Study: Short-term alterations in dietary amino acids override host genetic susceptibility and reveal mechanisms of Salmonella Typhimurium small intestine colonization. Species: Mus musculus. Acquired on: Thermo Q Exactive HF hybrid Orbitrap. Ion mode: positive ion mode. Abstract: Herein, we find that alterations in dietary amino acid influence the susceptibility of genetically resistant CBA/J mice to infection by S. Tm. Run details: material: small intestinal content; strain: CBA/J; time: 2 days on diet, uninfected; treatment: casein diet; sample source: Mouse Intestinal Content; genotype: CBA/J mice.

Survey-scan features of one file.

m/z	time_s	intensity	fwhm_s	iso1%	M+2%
401.2872	385	1.4e6	3	20	-
341.1220	385	5.8e5	3	14	-
368.2292	385	5.7e5	4	-	-
303.0564	385	4.3e5	4	-	-
338.1685	385	4.9e5	7	11	-
367.1952	386	1.2e6	5	18	-
486.3650	386	4.9e5	4	-	-
300.0989	386	5.1e5	4	-	-
312.1529	386	3.6e6	6	13	-
346.1373	386	2.2e6	4	-	-
340.1843	386	8.9e5	3	16	-
553.2956	386	4.8e5	4	28	-
242.1499	386	4.7e5	3	-	-
272.1605	386	1.7e6	9	14	-
318.2023	386	7.7e5	4	17	-
472.3494	386	7.3e5	4	27	-
555.2539	386	4.3e5	6	-	-
280.1293	387	3.5e6	5	15	-
517.1778	387	1.0e6	3	20	-
312.1916	387	7.7e5	8	-	-
234.1530	387	5.2e5	4	-	-
324.1553	387	2.0e6	4	18	-
290.1710	387	1.7e6	6	14	-
539.2801	387	1.1e6	4	-	-
243.1340	387	1.1e6	4	16	-
283.1264	387	1.1e6	5	13	-
316.1867	387	1.1e6	5	12	32
277.0894	387	1.1e6	6	14	-
661.3531	387	9.9e5	8	62	27
666.3431	387	9.6e5	8	31	-
345.2132	387	9.6e5	4	18	-
330.2022	387	8.7e5	6	-	-
468.2429	387	7.4e5	6	25	-
644.3611	387	7.3e5	4	27	-
255.1315	387	6.1e5	4	12	-
517.2981	387	5.7e5	4	21	-
684.3326	387	5.1e5	4	-	-
317.1819	388	2.7e6	6	13	-
261.1445	388	2.6e6	5	12	-
570.3246	388	2.3e6	5	28	-
118.0862	388	1.5e6	27	-	-
514.2285	388	1.0e6	7	23	-
381.2107	388	9.3e5	5	-	-
545.2541	388	8.8e5	4	26	-
510.2537	388	6.9e5	7	26	-
559.2487	388	6.8e5	6	30	-
384.1146	388	6.8e5	3	-	-
359.2288	388	5.9e5	4	20	-
446.2609	388	5.0e5	4	22	-
407.2652	388	4.7e5	4	24	-
328.1390	388	4.5e5	6	-	-
331.1975	388	1.9e6	7	15	-
639.3711	388	1.3e6	6	40	-
492.2474	388	8.3e5	6	26	-
593.3102	388	7.3e5	6	-	-
219.0267	388	7.2e5	6	-	-
517.2270	388	5.4e5	5	30	-
495.2449	388	1.2e6	4	30	-
244.0792	388	1.2e6	5	12	-
461.1376	388	9.0e5	3	15	-
86.0969	388	4.6e5	8	-	-
602.2722	389	5.7e5	6	44	-
198.0973	389	9.7e5	6	-	-
295.1289	389	3.6e6	4	17	-
524.2692	389	2.1e6	7	25	5
502.2871	389	1.1e6	8	-	-
413.1236	389	8.1e5	4	23	-
281.1132	389	5.2e5	5	-	-
428.2585	389	4.6e5	14	-	-
592.3066	389	2.1e6	7	-	-
317.1108	389	9.6e5	4	15	-
461.2605	389	5.1e5	5	24	-
595.3061	389	4.8e5	5	-	-
277.1183	389	4.2e5	4	-	-
439.2164	390	6.0e5	6	21	-
442.1697	390	6.8e5	4	22	-
483.2426	390	6.1e5	5	-	-
389.2393	390	1.5e6	7	-	-
411.2214	391	2.9e6	6	19	-
488.2715	391	1.1e6	7	21	-
420.1876	391	6.3e5	5	19	-
284.1007	391	5.2e5	7	-	-
292.1288	391	4.2e5	7	-	-
486.1994	391	1.6e6	5	-	-
438.2323	391	6.8e5	5	21	-
365.1799	391	6.4e5	12	-	-
326.1686	391	2.0e6	6	-	-
353.1795	392	2.0e6	7	-	-
449.2370	392	4.6e5	11	-	-
501.3031	392	4.2e5	7	-	-
275.1001	392	1.0e6	7	12	-
523.2852	392	7.0e5	5	-	-
424.2165	392	6.9e5	6	24	-
464.2174	392	1.1e6	5	21	-
397.2058	392	5.1e5	7	-	-
304.1867	393	1.6e6	7	-	-
402.2347	393	5.0e5	7	-	-
468.2221	393	4.8e5	5	-	-
666.2859	393	4.2e5	5	30	-
212.1047	394	6.6e5	6	-	-
